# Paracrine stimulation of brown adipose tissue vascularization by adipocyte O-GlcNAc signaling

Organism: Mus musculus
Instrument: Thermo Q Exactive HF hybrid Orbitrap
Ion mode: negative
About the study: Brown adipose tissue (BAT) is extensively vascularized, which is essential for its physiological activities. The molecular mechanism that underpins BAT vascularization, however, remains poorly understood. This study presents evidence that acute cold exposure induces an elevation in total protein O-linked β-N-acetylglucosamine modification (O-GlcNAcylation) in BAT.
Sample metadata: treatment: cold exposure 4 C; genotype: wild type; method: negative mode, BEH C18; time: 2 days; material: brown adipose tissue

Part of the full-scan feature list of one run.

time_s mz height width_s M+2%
539 146.9661 3.1e5 4 -
539 288.9528 7.7e4 14 -
539 220.9655 7.1e4 15 -
539 328.9453 2.9e4 14 -
539 306.9189 2.6e4 14 -
539 424.9276 2.3e4 14 -
540 567.2582 6.6e4 3 -
540 411.2151 4.5e4 3 -
540 315.1576 1.9e4 3 -
540 428.2053 1.9e4 3 -
540 254.9885 1.5e4 15 -
541 248.9603 1.5e5 15 -
541 180.9731 1.0e5 15 -
541 285.2181 8.5e4 4 -
541 238.9316 3.5e4 14 -
541 260.9578 2.9e4 14 -
541 384.9351 2.6e4 14 -
541 346.9115 1.7e4 13 -
541 327.2540 1.7e4 4 -
541 308.1477 6.1e4 3 -
541 339.2151 2.6e4 3 -
541 331.2045 1.5e4 3 -
542 291.1575 1.6e5 3 -
542 291.1964 1.2e5 6 -
542 467.2347 7.7e4 3 36
542 431.2582 6.4e4 3 -
542 494.2536 4.9e4 3 -
542 477.2635 4.7e4 3 -
542 359.1450 3.8e4 3 -
542 277.1225 3.1e4 5 -
542 404.2053 1.3e5 3 -
542 455.2023 9.4e4 3 -
542 355.2044 7.3e4 3 -
542 79.8083 6.3e4 3 -
542 377.1863 5.7e4 3 -
542 523.1888 3.7e4 3 -
542 301.2172 3.6e4 3 -
542 363.2347 2.6e4 3 -
542 417.2280 2.0e4 3 -
542 379.1834 1.9e4 3 -
